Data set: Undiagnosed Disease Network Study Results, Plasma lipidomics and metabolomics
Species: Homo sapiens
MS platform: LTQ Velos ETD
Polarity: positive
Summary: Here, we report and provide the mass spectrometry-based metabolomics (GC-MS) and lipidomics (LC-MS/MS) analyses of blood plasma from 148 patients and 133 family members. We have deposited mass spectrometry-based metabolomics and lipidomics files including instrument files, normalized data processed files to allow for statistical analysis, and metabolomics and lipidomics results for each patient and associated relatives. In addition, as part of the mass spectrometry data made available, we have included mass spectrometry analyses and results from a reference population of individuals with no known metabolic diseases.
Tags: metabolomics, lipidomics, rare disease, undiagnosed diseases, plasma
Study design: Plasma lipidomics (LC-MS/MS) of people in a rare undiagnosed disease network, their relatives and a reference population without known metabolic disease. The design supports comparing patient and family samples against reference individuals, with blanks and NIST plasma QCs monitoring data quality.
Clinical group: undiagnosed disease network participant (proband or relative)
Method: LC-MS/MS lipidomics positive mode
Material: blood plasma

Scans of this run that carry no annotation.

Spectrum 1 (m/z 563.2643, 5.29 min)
strong (>30%): 478.957 481.023 502.311 503.182 505.172 507.203 519.233 531.297 544.483 545.298

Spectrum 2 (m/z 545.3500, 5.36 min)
strong (>30%): 460.941 478.558 485.130 487.267 501.015 527.316
medium (5-30%): 417.270 462.876 486.328 528.260

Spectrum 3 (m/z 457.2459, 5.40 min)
strong (>30%): 397.035 399.273 439.272
medium (5-30%): 341.170 372.081 372.810 374.998 400.315 413.174 421.349

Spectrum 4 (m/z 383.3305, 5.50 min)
strong (>30%): 365.256
medium (5-30%): 157.146 163.093 213.142 253.259 271.154 301.081 323.035 347.020 366.307

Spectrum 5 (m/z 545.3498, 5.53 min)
strong (>30%): 460.919 485.143 527.389
medium (5-30%): 437.473 487.428 489.279 502.178 513.622 526.484 528.585

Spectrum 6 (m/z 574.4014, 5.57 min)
strong (>30%): 487.373 556.419
medium (5-30%): 431.212 489.979 492.960 513.718 515.015 516.248 517.168 557.397

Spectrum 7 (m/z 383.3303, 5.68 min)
strong (>30%): 365.234
medium (5-30%): 157.103 175.150 219.262 239.296 247.272 285.198 309.197 325.097 366.270

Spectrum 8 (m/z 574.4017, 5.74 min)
strong (>30%): 487.214
medium (5-30%): 431.259 490.016 492.072 493.009 515.346 516.239 555.460 556.451 557.387

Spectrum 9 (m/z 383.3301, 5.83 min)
strong (>30%): 365.281 383.334
medium (5-30%): 157.135 175.148 239.292 247.255 271.290 299.274 323.092 366.289

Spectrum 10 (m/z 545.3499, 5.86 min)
strong (>30%): 262.111 463.100 485.457 487.227 489.321 512.534 519.825 527.438 528.343 536.728

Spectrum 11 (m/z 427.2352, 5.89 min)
strong (>30%): 269.162 315.246 344.998 369.023 409.336 410.284
medium (5-30%): 367.240 383.184 391.347 395.457

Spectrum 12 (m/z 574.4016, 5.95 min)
strong (>30%): 375.172 431.234
medium (5-30%): 420.368 455.188 487.296
weak (<5%): 128.954 184.074 319.113 501.907 530.035

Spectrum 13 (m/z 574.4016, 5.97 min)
strong (>30%): 420.397 451.363 452.350 487.211
medium (5-30%): 419.302 431.195 542.389 556.320
weak (<5%): 484.474 493.075

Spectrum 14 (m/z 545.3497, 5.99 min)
strong (>30%): 527.379
medium (5-30%): 343.279 405.409 481.373 484.195 485.295 487.090 489.077 501.043 507.316

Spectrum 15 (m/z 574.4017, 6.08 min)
strong (>30%): 487.273
medium (5-30%): 431.145 451.367 452.429 556.385
weak (<5%): 420.365 486.315 514.150 555.401 574.404

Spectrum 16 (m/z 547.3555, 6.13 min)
strong (>30%): 487.137 488.239 528.717 529.597 530.419
medium (5-30%): 262.271 416.102 489.296 511.492 515.478

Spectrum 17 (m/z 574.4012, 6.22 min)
strong (>30%): 375.171 431.235
medium (5-30%): 193.124 263.084 319.109 372.371 450.267 474.297 487.296
weak (<5%): 492.287

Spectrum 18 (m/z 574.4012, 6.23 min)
strong (>30%): 487.244
medium (5-30%): 431.239 481.037 516.350 556.579
weak (<5%): 367.437 375.263 489.156 490.367 557.476

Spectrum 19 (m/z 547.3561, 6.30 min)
strong (>30%): 490.339 529.437 530.327 547.363
medium (5-30%): 487.275 488.349 489.272 511.340 512.259 528.554

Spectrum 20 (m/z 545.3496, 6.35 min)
strong (>30%): 184.073
medium (5-30%): 128.953 185.077 320.920 344.946 357.797 383.848 431.398

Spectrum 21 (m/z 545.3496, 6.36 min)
strong (>30%): 184.099 185.061 463.243 487.311 527.442
medium (5-30%): 460.296 485.231 513.332 528.379 536.288

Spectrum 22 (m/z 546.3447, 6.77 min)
strong (>30%): 104.107 184.073 185.077
medium (5-30%): 105.110 186.078 528.335 546.346
weak (<5%): 125.000 167.980 485.205

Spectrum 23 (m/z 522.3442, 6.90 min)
strong (>30%): 104.107 184.073 185.077
medium (5-30%): 105.110 186.078 504.335 522.346
weak (<5%): 125.000

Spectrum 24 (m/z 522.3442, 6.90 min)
strong (>30%): 504.371
medium (5-30%): 184.084 185.083 186.062 503.372
weak (<5%): 502.362

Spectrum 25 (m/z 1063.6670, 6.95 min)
strong (>30%): 104.107 184.073 520.340 544.339
medium (5-30%): 483.248 484.251 485.254 502.329 526.329 543.326

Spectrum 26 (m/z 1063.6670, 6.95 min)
strong (>30%): 520.312 543.308 544.303
medium (5-30%): 484.219 502.360 526.293 542.278 558.356 623.411 647.380

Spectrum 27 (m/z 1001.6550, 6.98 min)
strong (>30%): 104.107 184.073 482.324 520.340
medium (5-30%): 464.314 502.329
weak (<5%): 258.110

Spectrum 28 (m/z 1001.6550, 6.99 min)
strong (>30%): 482.352 520.387 623.444
medium (5-30%): 464.325 502.367 534.389 585.451
weak (<5%): 496.353

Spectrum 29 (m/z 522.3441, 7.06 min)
strong (>30%): 104.107 184.073 185.077
medium (5-30%): 105.110 167.980 186.078 461.204 504.336 522.345
weak (<5%): 339.280

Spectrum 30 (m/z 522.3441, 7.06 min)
strong (>30%): 504.324
medium (5-30%): 184.027 185.035 186.016 461.185 503.692
weak (<5%): 502.337

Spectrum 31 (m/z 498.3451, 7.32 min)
strong (>30%): 184.034 185.034 479.341 480.330
medium (5-30%): 186.049
weak (<5%): 478.346

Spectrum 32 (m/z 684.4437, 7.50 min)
strong (>30%): 184.073
medium (5-30%): 104.107 120.865 129.886 146.982 212.172 341.019 485.263 569.403 601.156

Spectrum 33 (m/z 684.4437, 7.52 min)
strong (>30%): 635.404 650.463 652.428
medium (5-30%): 184.069 429.083 544.405 569.532 581.268 634.506 667.442

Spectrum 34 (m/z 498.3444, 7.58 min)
strong (>30%): 479.415 480.377
medium (5-30%): 104.126 184.083 185.086 186.099 478.464
weak (<5%): 105.105

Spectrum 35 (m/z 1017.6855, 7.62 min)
strong (>30%): 184.073
medium (5-30%): 104.107 496.340 522.355
weak (<5%): 125.000 478.329

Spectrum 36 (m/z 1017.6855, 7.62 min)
strong (>30%): 496.286 522.295 625.389
medium (5-30%): 478.290 504.333 510.339 536.394 679.446
weak (<5%): 958.660

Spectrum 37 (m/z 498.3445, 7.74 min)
strong (>30%): 480.326
medium (5-30%): 104.040 184.040 185.024 186.043 478.302 479.327
weak (<5%): 105.045

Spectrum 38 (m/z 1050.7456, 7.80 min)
strong (>30%): 104.107 184.073 522.356 529.399
medium (5-30%): 504.345 511.389
weak (<5%): 125.000 258.110

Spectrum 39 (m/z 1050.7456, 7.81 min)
strong (>30%): 522.386 529.432 625.496 632.553
medium (5-30%): 504.383 511.423 536.400 543.457
weak (<5%): 523.335 528.535

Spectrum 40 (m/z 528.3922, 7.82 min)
strong (>30%): 184.089 510.404 511.405

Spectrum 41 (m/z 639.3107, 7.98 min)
strong (>30%): 583.249
medium (5-30%): 394.089 395.092 526.184 527.186 582.247 639.311
weak (<5%): 337.023 338.027 393.086

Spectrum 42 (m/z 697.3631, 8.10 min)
strong (>30%): 637.262 638.323
medium (5-30%): 659.287 688.742

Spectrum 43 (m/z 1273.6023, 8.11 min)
strong (>30%): 581.204 637.270
medium (5-30%): 525.212
weak (<5%): 469.084

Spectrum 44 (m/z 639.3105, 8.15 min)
strong (>30%): 583.249
medium (5-30%): 394.090 395.092 526.183 527.186 582.246 639.312
weak (<5%): 338.027 393.086 471.123

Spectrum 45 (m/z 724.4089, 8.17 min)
strong (>30%): 621.268 637.286
medium (5-30%): 663.220 665.643 675.511 688.392 690.428
weak (<5%): 563.374 581.333 664.289

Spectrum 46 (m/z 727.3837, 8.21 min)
strong (>30%): 369.182 613.269 669.332
medium (5-30%): 313.120 557.206 614.274 670.336
weak (<5%): 283.112 370.186 727.379

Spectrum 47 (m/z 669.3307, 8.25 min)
strong (>30%): 369.182 557.206 613.269 669.332
medium (5-30%): 181.026 245.094 283.109 313.120
weak (<5%): 383.199 501.143

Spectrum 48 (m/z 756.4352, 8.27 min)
strong (>30%): 369.182 613.269 669.332
medium (5-30%): 313.120 557.207
weak (<5%): 181.026 245.094 283.110

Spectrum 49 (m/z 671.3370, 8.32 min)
strong (>30%): 369.182 370.186 371.188 558.210 559.212 614.272 615.275 671.338
medium (5-30%): 181.026 313.120

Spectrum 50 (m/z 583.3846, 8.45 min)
strong (>30%): 219.184
medium (5-30%): 498.219 499.103 501.121 525.476 526.403 527.308 565.531
weak (<5%): 510.408 523.151

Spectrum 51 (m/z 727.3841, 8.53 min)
strong (>30%): 669.298
medium (5-30%): 624.172 642.461 645.147 646.160 667.203 668.344
weak (<5%): 629.466 653.459 709.582

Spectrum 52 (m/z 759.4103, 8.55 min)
strong (>30%): 401.209
medium (5-30%): 184.073 241.063 245.094 701.359
weak (<5%): 189.031 301.156 371.199

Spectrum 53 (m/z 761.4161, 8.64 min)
strong (>30%): 184.073 401.209 402.212 403.214
medium (5-30%): 150.080 241.062 242.066 245.093 246.098 703.363

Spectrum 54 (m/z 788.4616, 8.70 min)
strong (>30%): 401.208
medium (5-30%): 184.073 241.062 245.094 701.359
weak (<5%): 189.031 301.156 371.197

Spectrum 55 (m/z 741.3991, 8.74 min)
strong (>30%): 128.953 184.073 219.174 521.328 522.333 627.281 659.280 683.348
medium (5-30%): 163.798 451.102

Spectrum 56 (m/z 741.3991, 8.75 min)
strong (>30%): 659.257 683.386
medium (5-30%): 656.310 657.171 681.357 682.291 684.238 697.126 723.346 724.551

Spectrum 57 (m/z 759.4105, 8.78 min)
strong (>30%): 401.208
medium (5-30%): 184.073 241.062 245.093 701.357
weak (<5%): 189.032 260.735 276.754 371.200 680.335

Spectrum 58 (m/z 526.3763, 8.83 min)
strong (>30%): 184.093 185.085 508.418
medium (5-30%): 186.201 507.496
weak (<5%): 506.541

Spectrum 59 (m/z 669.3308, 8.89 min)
strong (>30%): 313.120 369.183 557.207 613.270 669.332
medium (5-30%): 181.026 245.094 283.110
weak (<5%): 383.199 501.144

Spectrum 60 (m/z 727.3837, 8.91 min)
strong (>30%): 645.210 669.511 727.380
medium (5-30%): 546.437 623.428 624.316 642.317 666.956 668.610 709.416
